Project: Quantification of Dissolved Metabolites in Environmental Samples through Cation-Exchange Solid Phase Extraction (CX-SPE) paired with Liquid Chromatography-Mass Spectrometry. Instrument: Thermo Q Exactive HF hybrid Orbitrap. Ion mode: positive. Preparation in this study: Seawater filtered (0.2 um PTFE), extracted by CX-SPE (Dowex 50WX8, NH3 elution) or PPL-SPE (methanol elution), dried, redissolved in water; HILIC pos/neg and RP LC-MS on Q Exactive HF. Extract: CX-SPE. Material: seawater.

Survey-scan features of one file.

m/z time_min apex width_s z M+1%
153.090 17.23 1.7e5 389 - -
60.058 17.58 6.1e5 35 - -
87.092 18.02 8.1e5 4 - -
60.058 18.09 5.3e5 15 - -
60.064 18.45 1.9e6 850 - -
60.058 18.45 6.1e5 107 - -
87.092 18.89 7.6e5 4 - -
73.077 18.89 5.5e5 5 - -
62.982 18.89 3.7e5 385 - -
87.092 19.17 2.8e5 5 - -
74.061 19.42 1.5e5 221 - -
179.035 20.22 1.7e5 242 - -
60.058 20.23 5.8e5 13 - -
60.058 20.28 5.6e5 11 - -
162.009 20.32 1.7e5 728 - -
128.954 20.38 2.8e6 372 - -
274.910 20.41 1.9e5 235 - -
144.928 20.51 2.3e5 380 - -
60.058 20.76 5.7e5 43 1 8
234.918 20.87 3.6e5 255 - -
168.946 21.21 2.7e5 260 - -
139.018 21.21 1.8e5 389 - -
97.992 21.43 1.5e5 348 - -
60.058 21.48 5.5e5 22 - -
85.077 21.52 6.9e6 3 - -
87.092 21.52 6.7e6 4 - -
101.071 21.52 4.0e6 6 1 5
112.087 21.52 3.2e6 6 - -
103.087 21.52 3.2e6 4 - -
111.092 21.52 2.6e6 4 - -
126.103 21.52 2.2e6 4 - -
73.077 21.52 1.9e6 5 - -
130.098 21.52 9.7e5 6 - -
100.087 21.52 7.7e5 4 - -
70.066 21.52 7.1e5 4 - -
109.076 21.52 6.4e5 7 - -
117.103 21.52 5.9e5 4 - -
113.108 21.52 5.3e5 3 - -
99.092 21.52 4.7e5 4 - -
115.087 21.52 4.5e5 6 - -
139.098 21.52 4.5e5 7 - -
89.071 21.52 4.2e5 4 - -
165.114 21.52 2.7e5 6 - -
97.077 21.57 1.5e6 4 - -
110.072 21.57 8.7e5 6 - -
114.067 21.57 6.5e5 6 - -
117.066 21.57 5.0e5 6 - -
128.082 21.57 4.5e5 6 - -
111.056 21.57 4.3e5 7 - -
154.098 21.57 4.1e5 4 - -
127.087 21.57 4.1e5 7 - -
136.087 21.57 4.1e5 4 - -
151.098 21.57 4.0e5 4 - -
138.066 21.57 3.8e5 4 - -
125.071 21.57 3.8e5 4 - -
156.077 21.57 3.1e5 4 - -
152.082 21.57 3.1e5 6 - -
138.103 21.57 2.8e5 6 - -
131.082 21.57 2.6e5 4 - -
100.051 21.57 2.0e5 4 - -
129.066 21.57 1.9e5 4 - -
102.067 21.57 1.9e5 4 - -
165.077 21.57 1.8e5 5 - -
142.061 21.57 1.8e5 4 - -
130.061 21.57 1.7e5 4 - -
103.051 21.57 1.7e5 4 - -
193.109 21.57 1.5e5 4 - -
